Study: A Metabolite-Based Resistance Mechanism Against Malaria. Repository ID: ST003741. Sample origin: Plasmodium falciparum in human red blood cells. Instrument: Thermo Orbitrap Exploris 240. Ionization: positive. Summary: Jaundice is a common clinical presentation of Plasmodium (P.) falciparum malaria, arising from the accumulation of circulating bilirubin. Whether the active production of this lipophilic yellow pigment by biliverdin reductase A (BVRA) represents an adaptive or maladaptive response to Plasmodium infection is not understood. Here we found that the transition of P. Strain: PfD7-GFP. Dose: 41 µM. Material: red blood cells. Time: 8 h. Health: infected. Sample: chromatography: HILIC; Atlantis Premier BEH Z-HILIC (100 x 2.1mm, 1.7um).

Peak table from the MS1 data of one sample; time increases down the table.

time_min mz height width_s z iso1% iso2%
6.86 588.211 6.9e4 15 1 37 -
6.86 592.243 4.6e4 15 - - -
6.87 118.089 1.4e5 9 - - -
6.87 291.085 6.4e4 9 - - -
6.87 225.126 5.3e4 68 - - -
6.87 368.219 5.1e4 17 - - -
6.87 160.092 5.1e4 14 - - -
6.87 258.965 5.1e4 11 - - -
6.87 246.090 4.7e4 12 - - -
6.87 125.986 4.0e4 96 - - -
6.89 220.011 1.5e5 12 - - -
6.89 144.957 1.4e5 86 - - -
6.89 101.060 8.7e4 6 - - -
6.89 684.163 8.4e4 28 - - -
6.89 240.009 7.2e4 12 - - -
6.89 118.090 7.2e4 6 - - -
6.89 328.139 6.9e4 15 - - -
6.89 222.007 5.8e4 11 - - -
6.89 221.009 5.3e4 10 - - -
6.89 738.271 5.3e4 8 1 45 -
6.89 162.967 5.1e4 57 - - -
6.89 262.036 4.9e4 10 - - -
6.89 89.107 4.7e4 51 - - -
6.89 141.993 4.1e4 18 - - -
6.89 118.091 4.0e4 6 - - -
6.89 210.110 3.9e4 15 - - -
6.90 261.038 1.3e5 10 - - -
6.90 284.017 7.1e4 9 - - -
6.90 175.954 7.0e4 29 - - -
6.90 263.033 5.0e4 11 - - -
6.90 313.067 4.8e4 7 - - -
6.90 274.036 4.2e4 6 - - -
6.92 276.155 2.8e5 16 1 13 -
6.92 733.255 2.8e5 10 1 45 9
6.92 64.016 1.6e5 36 - - -
6.92 122.099 1.3e5 11 - - -
6.92 242.991 1.2e5 9 - - -
6.92 447.342 8.9e4 12 1 24 -
6.92 119.083 6.6e4 11 - - -
6.92 162.050 4.5e4 8 - - -
6.92 122.081 4.1e4 19 - - -
6.93 230.113 1.5e5 11 - - -
6.93 84.081 1.4e5 10 - - -
6.93 167.013 6.8e4 77 - - -
6.93 745.254 6.2e4 9 1 59 -
6.96 70.065 1.1e5 5 - - -
6.98 132.102 4.3e5 13 - - -
6.98 88.075 3.6e5 51 - - -
6.98 204.134 2.2e5 7 - - -
6.98 203.132 1.1e5 6 - - -
6.98 243.158 7.3e4 32 - - -
6.98 204.103 6.1e4 6 - - -
6.98 708.510 5.9e4 10 1 59 -
6.98 192.976 4.4e4 47 - - -
6.98 203.149 4.4e4 6 - - -
6.99 194.117 3.9e5 6 - - -
6.99 90.055 1.9e5 50 - - -
6.99 185.128 1.4e5 6 - - -
6.99 362.228 5.0e4 6 - - -
7.01 218.150 1.7e5 7 - - -
7.01 225.121 1.3e5 6 - - -
7.01 100.076 1.1e5 6 - - -
7.01 242.151 1.1e5 87 - - -
7.01 241.095 7.0e4 7 - - -
7.03 162.112 4.3e5 9 - - -
7.03 194.138 2.9e5 7 - - -
7.03 84.081 4.7e4 4 - - -
7.04 244.111 2.4e5 12 1 17 -
7.04 221.092 1.2e5 12 - - -
7.04 284.206 9.0e4 36 - - -
7.06 130.159 3.9e5 14 - - -
7.06 115.123 2.1e5 31 - - -
7.06 279.093 5.0e4 59 - - -
7.07 175.144 4.0e5 6 - - -
7.07 64.016 2.0e5 4 - - -
7.07 80.049 5.1e4 119 - - -
7.07 106.086 4.8e4 12 - - -
7.09 260.020 7.6e4 10 - - -
7.09 332.326 4.8e4 5 - - -
7.09 145.170 4.0e4 22 - - -
7.10 208.064 1.3e5 6 - - -
7.10 260.993 4.9e4 10 - - -
7.10 259.022 4.6e4 11 - - -
7.10 122.084 3.8e4 10 - - -
7.12 175.144 4.7e5 5 1 11 -
7.12 175.116 3.9e5 11 1 7 -
7.12 120.084 3.5e5 6 - - -
7.12 200.128 1.8e5 17 1 13 -
7.12 237.087 1.5e5 9 1 13 -
7.12 146.081 8.9e4 11 - - -
7.12 261.130 8.0e4 30 - - -
7.12 217.995 8.0e4 8 - - -
7.12 736.255 6.8e4 8 - - -
7.12 276.144 5.1e4 10 - - -
7.12 123.091 4.4e4 11 - - -
7.13 731.239 2.9e5 8 1 48 14
7.13 158.092 2.5e5 7 - - -
7.13 287.053 9.0e4 7 - - -
7.13 240.975 7.1e4 10 - - -
7.13 176.008 7.0e4 10 - - -
7.13 408.131 6.9e4 7 - - -
7.13 213.123 5.7e4 17 - - -
7.13 309.035 5.4e4 7 - - -
7.13 188.978 5.3e4 70 - - -
7.13 283.132 5.3e4 9 - - -
7.13 196.094 4.8e4 10 - - -
7.15 117.067 1.7e5 10 - - -
7.15 170.970 1.5e5 7 - - -
7.15 601.318 1.5e5 7 1 27 -
7.15 403.114 1.2e5 7 - - -
7.15 294.154 1.1e5 22 - - -
7.15 425.096 8.3e4 7 - - -
7.15 778.515 5.2e4 7 1 37 -
7.15 288.051 5.1e4 7 - - -
7.15 540.159 4.8e4 5 - - -
7.15 430.113 4.8e4 6 - - -
7.15 249.991 3.8e4 13 - - -
7.16 160.034 1.3e5 8 - - -
7.16 218.993 9.9e4 12 - - -
7.16 278.117 7.6e4 11 - - -
7.16 138.052 4.5e4 9 - - -
7.16 581.340 3.9e4 8 - - -
7.18 186.943 7.7e4 8 - - -
7.18 217.996 7.7e4 4 - - -
7.18 239.977 4.1e4 10 - - -
7.18 84.081 3.8e4 13 - - -
7.20 203.223 1.4e5 14 - - -
7.21 189.123 4.6e4 6 - - -
7.24 171.149 2.4e5 31 - - -
7.24 241.159 2.3e5 5 - - -
7.24 190.126 7.1e4 102 - - -
7.26 72.081 2.3e5 19 - - -
7.26 139.123 2.0e5 70 - - -
7.26 375.321 6.7e4 18 - - -
7.26 393.339 4.0e4 9 - - -
7.27 170.117 1.1e5 10 - - -
7.27 117.138 7.7e4 36 - - -
7.27 190.143 6.0e4 7 - - -
7.27 162.108 5.8e4 6 - - -
7.27 173.078 5.7e4 17 - - -
7.29 194.117 5.0e5 20 - - -
7.29 132.102 3.6e5 13 - - -
7.30 240.180 9.2e4 18 - - -
7.32 210.196 7.8e4 22 - - -
7.32 158.165 3.8e4 19 - - -
7.33 130.159 4.5e5 16 1 10 -
7.33 88.075 2.7e5 20 - - -
7.33 69.045 7.3e4 25 - - -
7.33 205.068 6.2e4 6 - - -
7.33 118.122 4.6e4 22 - - -
7.33 285.011 4.4e4 8 - - -
7.35 113.107 3.1e5 83 - - -
7.35 64.016 2.2e5 19 - - -
7.35 146.165 1.8e5 28 1 10 -
7.37 184.094 2.0e5 7 1 11 -
7.37 123.055 1.8e5 18 - - -
7.37 217.104 1.1e5 31 - - -
7.37 163.109 7.4e4 7 - - -
7.37 236.149 5.0e4 8 - - -
7.37 159.149 4.0e4 21 - - -
7.37 272.233 3.9e4 18 - - -
7.38 76.039 1.4e5 13 - - -
7.38 190.979 6.6e4 31 - - -
7.38 411.133 4.0e4 5 - - -
7.40 219.097 2.7e5 4 - - -
7.40 165.058 5.7e4 9 - - -
7.41 215.139 3.9e5 6 1 11 -
7.43 74.098 4.7e4 4 - - -
7.43 90.976 4.6e4 19 - - -
7.44 139.123 2.0e5 11 1 11 -
7.44 182.165 9.0e4 24 - - -
7.44 125.938 6.0e4 8 - - -
7.44 116.107 5.3e4 20 - - -
7.44 103.123 4.8e4 20 - - -
7.46 115.123 2.7e5 19 1 7 -
7.46 184.181 1.5e5 26 - - -
7.46 415.218 6.7e4 4 - - -
7.46 263.136 5.1e4 30 - - -
7.46 156.149 4.5e4 22 - - -
7.46 160.181 3.9e4 10 - - -
7.47 305.148 1.8e5 3 - - -
7.47 131.118 1.1e5 20 - - -
7.47 122.924 1.0e5 6 - - -
7.47 114.091 9.4e4 37 - - -
7.47 157.133 5.9e4 35 - - -
7.47 409.271 4.0e4 10 - - -
7.49 146.165 3.5e5 6 1 7 -
7.49 132.102 3.2e5 5 - - -
7.49 368.219 1.7e5 9 1 32 -
7.49 246.016 7.8e4 4 - - -
7.49 251.136 7.7e4 5 - - -
7.49 246.108 7.2e4 6 - - -
7.49 143.154 7.0e4 23 - - -
7.49 144.138 6.1e4 35 - - -
7.49 242.019 4.6e4 4 - - -
7.49 338.842 4.5e4 4 - - -
7.49 264.844 3.9e4 5 - - -
7.50 194.117 4.5e5 6 - - -
7.50 103.039 4.1e5 3 - - -
7.50 230.152 2.5e5 5 - - -
7.50 189.052 1.6e5 7 - - -
7.50 102.128 1.4e5 17 - - -
7.50 190.143 1.3e5 5 - - -
7.50 102.091 1.2e5 4 - - -
7.50 357.240 7.6e4 11 - - -
7.50 210.089 7.6e4 8 - - -
7.50 315.156 7.3e4 8 - - -
7.50 266.151 6.4e4 9 - - -
7.50 85.028 4.5e4 4 - - -
7.52 233.078 4.7e5 8 1 9 6
7.52 202.143 2.2e5 6 - - -
7.52 203.139 1.2e5 6 - - -
7.52 140.995 1.1e5 5 - - -
7.52 289.141 7.4e4 11 - - -
7.52 677.798 4.3e4 12 - - -
7.53 165.054 2.4e5 7 1 12 -
7.53 176.128 1.6e5 5 - - -
7.53 88.075 1.5e5 17 - - -
7.53 156.042 1.2e5 11 - - -
7.53 459.307 7.9e4 18 - - -
7.53 409.183 7.2e4 25 - - -
7.53 171.075 6.9e4 7 - - -
7.53 231.099 6.8e4 9 - - -
7.53 489.318 5.7e4 26 - - -
7.53 241.165 5.2e4 19 - - -
7.53 385.271 3.8e4 7 - - -
7.55 365.157 7.5e4 34 - - -
7.55 136.075 6.9e4 7 - - -
7.55 363.071 6.6e4 6 - - -
7.55 371.255 5.4e4 10 - - -
7.55 405.224 4.9e4 27 - - -
7.55 429.297 4.2e4 31 - - -
7.55 473.323 4.1e4 25 - - -
7.57 321.131 1.8e5 16 - - -
7.57 264.013 1.6e5 12 - - -
7.57 76.039 1.3e5 16 - - -
7.58 347.183 7.3e4 14 - - -
7.58 302.988 5.2e4 6 - - -
7.60 530.281 4.2e5 7 1 20 -
7.60 270.855 1.0e5 36 - - -
7.60 60.304 8.1e4 6 - - -
7.60 700.137 7.9e4 30 - - -
7.60 503.334 6.3e4 24 - - -
7.60 591.386 4.4e4 21 - - -
7.61 222.940 4.3e5 6 - - -
7.61 260.896 2.3e5 6 - - -
7.61 122.921 1.9e5 3 - - -
7.61 568.237 1.8e5 6 1 26 -
7.61 344.857 1.5e5 6 - - -
7.61 428.818 8.1e4 6 - - -
7.61 445.292 6.1e4 17 - - -
7.61 262.894 5.7e4 5 - - -
7.61 224.938 5.3e4 5 - - -
7.61 512.780 5.2e4 5 - - -
7.63 606.193 8.5e4 6 - - -
7.63 356.812 4.6e4 21 - - -
7.64 300.084 2.8e5 4 - - -
7.64 338.040 1.4e5 5 - - -
7.64 276.871 1.1e5 23 - - -
7.64 292.832 7.6e4 13 - - -
7.64 422.001 4.3e4 4 - - -
7.64 481.774 4.0e4 18 - - -
7.64 343.952 3.9e4 5 - - -
7.66 442.795 2.3e5 25 - - -
7.66 425.915 1.4e5 12 - - -
7.66 341.954 1.1e5 13 - - -
7.66 397.813 5.2e4 17 - - -
7.66 427.913 3.9e4 11 - - -
7.67 230.079 3.4e5 6 1 8 -
7.67 358.834 2.1e5 23 - - -
7.67 509.876 8.0e4 11 - - -
7.67 593.837 5.0e4 12 - - -
7.67 453.209 4.9e4 25 - - -
7.67 364.779 4.6e4 12 - - -
7.69 207.889 4.8e5 7 - - -
7.69 290.838 3.5e5 10 - - -
7.69 122.927 2.2e5 11 - - -
7.69 206.880 1.5e5 12 - - -
7.69 182.057 1.3e5 6 - - -
7.69 144.102 1.1e5 5 - - -
7.69 292.836 8.8e4 10 - - -
7.69 522.738 4.1e4 23 - - -
7.69 122.943 3.8e4 10 - - -
7.70 290.857 3.8e5 9 - - -
7.70 280.818 2.2e5 14 - - -
7.70 290.833 1.5e5 9 - - -
7.70 261.144 1.3e5 5 - - -
7.70 282.816 1.2e5 14 - - -
7.70 354.816 1.1e5 27 - - -
7.70 206.876 8.6e4 7 - - -
7.70 534.699 8.6e4 11 - - -
7.70 374.823 5.4e4 8 - - -
7.70 438.777 5.0e4 20 - - -
7.70 618.660 4.6e4 14 - - -
7.70 880.074 4.1e4 8 1 62 -
7.72 274.873 4.7e5 27 - - -
7.72 378.804 4.2e5 10 1 8 16
7.72 87.044 2.4e5 5 - - -
7.72 86.060 2.4e5 5 - - -
7.72 208.890 2.0e5 10 - - -
7.72 526.756 2.0e5 19 - - -
7.72 177.131 1.7e5 5 - - -
7.72 214.084 1.6e5 5 - - -
7.72 740.348 1.2e5 6 - - -
7.72 752.633 8.7e4 5 - - -
7.72 444.793 8.4e4 12 - - -
7.72 337.056 8.0e4 4 - - -
7.72 532.702 7.6e4 18 - - -
7.72 439.775 6.4e4 19 1 46 -
7.72 206.896 5.5e4 8 - - -
7.72 862.601 4.6e4 8 - - -
7.72 616.663 4.4e4 20 - - -
7.72 79.184 4.3e4 7 - - -
7.72 879.076 4.0e4 10 - - -
7.74 714.649 4.3e5 9 1 10 17
7.74 60.304 4.0e5 8 - - -
7.74 798.610 3.4e5 9 1 15 17
7.74 112.896 2.6e5 13 - - -
7.74 126.921 1.9e5 11 - - -
7.74 882.572 1.8e5 7 1 16 30
7.74 60.526 1.5e5 7 - - -
7.74 69.633 1.5e5 7 - - -
7.74 292.834 1.4e5 10 - - -
7.74 836.594 1.4e5 7 - - -
7.74 271.853 1.1e5 32 - - -
7.74 72.712 1.1e5 10 - - -
7.74 448.740 9.0e4 12 - - -
7.74 694.679 8.7e4 19 - - -
7.74 796.115 7.3e4 5 - - -
7.74 778.640 7.1e4 6 - - -
7.74 528.754 6.9e4 20 - - -
7.74 69.855 6.7e4 7 - - -
7.74 78.962 6.5e4 6 - - -
7.74 334.873 4.0e4 11 - - -
7.75 837.594 2.0e5 8 1 84 34
7.75 81.988 1.9e5 15 - - -
7.75 166.950 1.3e5 14 - - -
7.75 753.633 9.5e4 6 1 61 38
7.75 114.893 9.4e4 16 - - -
7.75 450.738 8.5e4 7 - - -
7.75 838.095 5.9e4 9 1 67 -
7.75 547.360 5.9e4 23 - - -
7.75 533.344 5.8e4 19 - - -
7.75 360.832 5.8e4 26 - - -
7.75 293.063 5.4e4 5 - - -
7.75 523.736 5.3e4 19 - - -
7.75 272.850 4.6e4 31 - - -
7.77 190.912 1.2e5 29 - - -
7.80 355.814 1.4e5 26 - - -
7.80 121.087 4.7e4 34 - - -
7.81 415.281 6.3e4 13 - - -
7.81 401.266 6.2e4 10 - - -
7.83 610.718 1.0e5 20 - - -
7.83 166.086 4.8e4 33 - - -
7.84 116.070 2.1e5 47 - - -
7.84 289.141 7.6e4 17 - - -
7.84 160.181 6.2e4 29 - - -
7.84 278.108 5.4e4 20 - - -
7.84 612.716 5.3e4 26 - - -
7.86 156.042 1.5e5 19 1 7 -
7.86 357.240 6.6e4 19 - - -
7.86 371.255 4.9e4 19 - - -
7.87 233.078 4.6e5 19 1 9 7
7.87 132.102 4.3e5 81 - - -
7.87 90.055 2.0e5 77 - - -
7.87 210.089 7.9e4 24 - - -
7.87 231.099 6.5e4 19 - - -
7.87 104.107 5.9e4 32 - - -
7.87 129.138 4.3e4 31 - - -
7.87 325.036 3.8e4 17 - - -
7.89 200.068 3.2e5 8 1 9 7
7.89 202.143 7.0e4 12 - - -
7.89 279.110 5.4e4 18 - - -
7.90 256.081 2.0e5 7 1 13 -
7.90 294.037 5.6e4 11 - - -
7.90 190.143 4.7e4 10 - - -
7.90 510.783 4.3e4 11 - - -
7.92 182.057 2.1e5 10 - - -
7.92 166.086 5.1e4 17 - - -
7.92 155.022 4.0e4 16 - - -
7.94 118.086 5.0e5 10 - - -
7.94 79.021 1.9e5 45 - - -
7.95 266.151 9.4e4 27 1 15 -
7.95 264.844 7.7e4 16 - - -
7.95 147.168 6.2e4 29 - - -
7.95 426.821 5.1e4 14 - - -
7.95 267.110 4.9e4 14 - - -
7.95 339.840 4.9e4 14 - - -
7.97 189.052 2.1e5 27 1 9 8
7.97 617.179 1.4e5 32 - - -
7.97 338.842 4.6e4 15 - - -
7.98 315.156 7.0e4 21 - - -
7.98 342.860 3.9e4 17 - - -
8.00 258.899 7.3e4 15 - - -
8.01 195.123 2.0e5 12 - - -
8.03 616.176 3.7e5 31 - - -
8.03 230.079 3.2e5 6 1 7 6
8.03 242.158 1.3e5 30 - - -
8.03 198.064 7.1e4 27 - - -
8.03 298.152 4.3e4 6 - - -
